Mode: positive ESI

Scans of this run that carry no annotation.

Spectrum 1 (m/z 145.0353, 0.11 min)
peaks = [(84.9599, 10000), (102.9703, 2339), (120.9809, 1261), (121.9662, 1554), (122.0193, 3372)]

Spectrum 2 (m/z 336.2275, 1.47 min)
peaks = [(60.0560, 548), (70.0657, 780), (72.0811, 5674), (80.9026, 449), (84.0811, 2627), (84.9240, 522), (86.0966, 6890), (90.0553, 834), (96.9227, 622), (99.0919, 687), (100.0757, 10000), (105.8595, 526), (110.0716, 681), (129.1018, 634), (130.0860, 545), (142.1758, 502), (146.0604, 787), (163.1739, 608), (166.1227, 510), (169.1337, 577), (220.1343, 2164), (319.2017, 1151), (336.2259, 5664)]

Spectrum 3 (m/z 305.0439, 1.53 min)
peaks = [(86.0966, 536), (223.9853, 565), (238.0387, 1338), (256.0496, 708), (264.0178, 6943), (265.0217, 499), (282.0283, 10000), (283.0324, 481)]

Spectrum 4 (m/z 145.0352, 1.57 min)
peaks = [(84.9599, 10000), (102.9704, 2573), (120.9809, 1243), (121.9662, 521), (122.0194, 3933)]

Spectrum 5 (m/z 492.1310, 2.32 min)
peaks = [(70.0655, 1941), (86.0965, 413), (214.0478, 1017), (263.1391, 1588), (301.0726, 10000), (302.0752, 724)]

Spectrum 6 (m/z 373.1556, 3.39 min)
peaks = [(81.0701, 351), (84.0810, 402), (86.0964, 545), (110.0714, 2087), (156.0770, 5697), (219.1746, 8143), (241.0982, 454), (242.1015, 767), (243.0945, 582), (298.0924, 432), (354.1538, 690), (355.1537, 358), (373.1602, 10000)]

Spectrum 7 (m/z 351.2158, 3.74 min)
peaks = [(67.0545, 1107), (79.0545, 1539), (81.0703, 1964), (84.0810, 1440), (90.9768, 1166), (93.0701, 1276), (95.0857, 1377), (97.0650, 1216), (105.0698, 999), (107.0855, 1593), (109.0653, 1586), (109.1013, 992), (114.0663, 977), (119.0858, 1891), (121.1008, 1417), (124.0755, 1792), (133.1019, 1117), (145.1014, 1188), (149.0961, 1240), (151.1118, 1266), (159.1170, 1065), (161.0969, 899), (166.0864, 1387), (182.1179, 1945), (188.1074, 902), (317.1319, 1368), (333.2112, 1610), (351.2159, 10000)]

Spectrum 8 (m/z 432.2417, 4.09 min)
peaks = [(55.0547, 1625), (69.0703, 9531), (81.0703, 4282), (95.0855, 4578), (97.1016, 2219), (102.0550, 2360), (105.0701, 1459), (107.0855, 1678), (109.1012, 4385), (118.0864, 5156), (119.0855, 1736), (131.0854, 1853), (133.1011, 1708), (145.1010, 1475), (146.0272, 5298), (147.1167, 1576), (211.1485, 1874), (240.1058, 7993), (258.1174, 3416), (271.2044, 1552), (286.1106, 2124), (293.2115, 5830), (304.1222, 5459), (368.2246, 1832), (395.2950, 1583), (396.2210, 1730), (414.2331, 9917), (432.2389, 10000)]

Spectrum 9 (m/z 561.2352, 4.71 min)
peaks = [(56.0359, 543), (74.9688, 550), (82.0118, 712), (151.8851, 721), (152.1828, 696), (224.0826, 673), (360.0857, 699), (431.2771, 7573), (479.1683, 681), (515.2304, 10000), (516.2292, 1089)]

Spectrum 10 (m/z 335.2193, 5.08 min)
peaks = [(56.0307, 252), (80.0498, 638), (83.0860, 358), (218.1677, 440), (335.2189, 10000)]

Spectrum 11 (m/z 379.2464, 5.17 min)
peaks = [(69.0702, 864), (361.2369, 862), (379.2458, 10000)]

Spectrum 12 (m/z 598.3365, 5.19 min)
peaks = [(146.0601, 745), (162.0551, 10000), (180.1019, 2104), (181.1056, 482), (190.0501, 3638), (208.0607, 7080), (209.0636, 474), (464.2856, 561)]

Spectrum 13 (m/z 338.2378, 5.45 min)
peaks = [(50.0279, 661), (54.0119, 790), (61.9605, 732), (81.0699, 1360), (86.0968, 1190), (107.0860, 982), (109.1015, 1200), (159.1175, 1018), (207.0919, 954), (338.2340, 10000)]

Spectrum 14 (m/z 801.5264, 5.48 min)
peaks = [(411.2509, 10000), (412.2541, 2944), (413.2660, 7847), (414.2693, 876)]

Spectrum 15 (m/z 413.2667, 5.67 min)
peaks = [(69.0705, 171), (90.9656, 196), (90.9765, 315), (95.0857, 408), (119.8452, 152), (123.1165, 281), (135.0805, 239), (199.8392, 184), (413.2660, 10000)]

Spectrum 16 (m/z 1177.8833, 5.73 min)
peaks = [(215.1798, 476), (339.2686, 1166), (357.2793, 10000), (358.2827, 1017), (375.2900, 550)]

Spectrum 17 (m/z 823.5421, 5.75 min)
peaks = [(413.2353, 2627), (430.2390, 613), (431.2526, 10000), (432.2540, 515), (447.2399, 1296), (448.2450, 1621), (449.2566, 7471), (467.2697, 545)]

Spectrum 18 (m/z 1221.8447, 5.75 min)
peaks = [(435.2488, 1362), (436.2511, 993), (437.2641, 10000), (438.2664, 1272)]

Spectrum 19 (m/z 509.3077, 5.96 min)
peaks = [(56.9228, 573), (90.9768, 916), (95.0860, 775), (149.0968, 673), (165.0905, 1013), (190.1819, 854), (260.1072, 759), (271.9862, 877), (375.7438, 890), (509.3088, 10000)]

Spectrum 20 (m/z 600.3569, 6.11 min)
peaks = [(140.0678, 865), (559.3309, 2058), (577.3422, 10000), (578.3437, 2014), (600.3538, 411)]

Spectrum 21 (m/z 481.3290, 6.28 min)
peaks = [(109.1016, 150), (128.1113, 146), (308.2950, 909), (309.2982, 344), (313.2135, 624), (341.2095, 678), (395.4515, 179), (397.2711, 1146), (449.8568, 163), (481.3302, 10000)]

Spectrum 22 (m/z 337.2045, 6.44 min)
peaks = [(80.9480, 1153), (113.9726, 416), (135.9433, 471), (140.0683, 984), (201.9441, 578), (232.9290, 771), (247.9721, 444), (264.1554, 543), (319.1949, 958), (337.2048, 10000)]

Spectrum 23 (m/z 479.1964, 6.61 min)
peaks = [(165.0916, 2261), (202.7835, 417), (343.2223, 10000), (344.2248, 1281)]

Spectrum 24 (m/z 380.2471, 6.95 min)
peaks = [(90.9768, 537), (123.0441, 1163), (244.1339, 1252), (321.2104, 3179), (339.2211, 10000), (340.2235, 595), (357.2312, 5024)]

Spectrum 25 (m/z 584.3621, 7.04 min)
peaks = [(84.9599, 871), (543.3364, 1895), (561.3464, 10000), (562.3483, 1088), (579.3550, 476)]

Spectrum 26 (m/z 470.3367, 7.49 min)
peaks = [(90.9769, 268), (129.9875, 327), (321.2765, 5249), (322.2806, 466), (470.3374, 10000)]

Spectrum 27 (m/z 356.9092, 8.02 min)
peaks = [(80.9479, 725), (90.9766, 10000), (115.9636, 632), (220.9347, 4895), (288.9221, 2532)]

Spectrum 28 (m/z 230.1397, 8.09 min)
peaks = [(118.9495, 1542), (119.9570, 500), (120.9649, 621), (121.9728, 1906), (148.0875, 2384), (162.1333, 423), (165.9628, 2455), (184.8890, 6011), (209.1798, 414), (230.1402, 10000)]

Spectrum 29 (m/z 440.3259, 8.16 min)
peaks = [(90.9768, 2708), (158.0338, 1321), (158.9648, 360), (184.8899, 247), (231.0726, 207), (305.2806, 1023), (316.7664, 221), (399.2098, 435), (440.3264, 10000)]

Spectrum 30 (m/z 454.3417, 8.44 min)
peaks = [(90.9766, 259), (165.0231, 152), (172.0496, 1357), (213.0885, 187), (305.2809, 832), (308.9967, 188), (454.3422, 10000)]

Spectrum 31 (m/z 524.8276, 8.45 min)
peaks = [(90.9768, 837), (184.8891, 10000), (215.8082, 494), (252.8758, 7095), (302.3438, 486), (320.8632, 5166)]

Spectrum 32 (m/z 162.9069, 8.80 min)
peaks = [(51.9019, 9027), (60.9879, 10000), (66.9802, 8630)]

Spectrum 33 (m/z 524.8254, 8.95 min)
peaks = [(53.0638, 566), (61.9168, 602), (89.9853, 565), (139.8239, 523), (149.1794, 572), (184.8889, 10000), (252.8762, 8076), (320.8640, 4397), (388.8488, 700)]

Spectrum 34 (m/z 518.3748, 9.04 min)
peaks = [(65.8939, 450), (236.1281, 498), (305.1279, 3535), (361.1922, 10000), (417.2558, 4463), (459.6594, 555), (473.3187, 5117), (480.7044, 550), (511.9603, 596)]
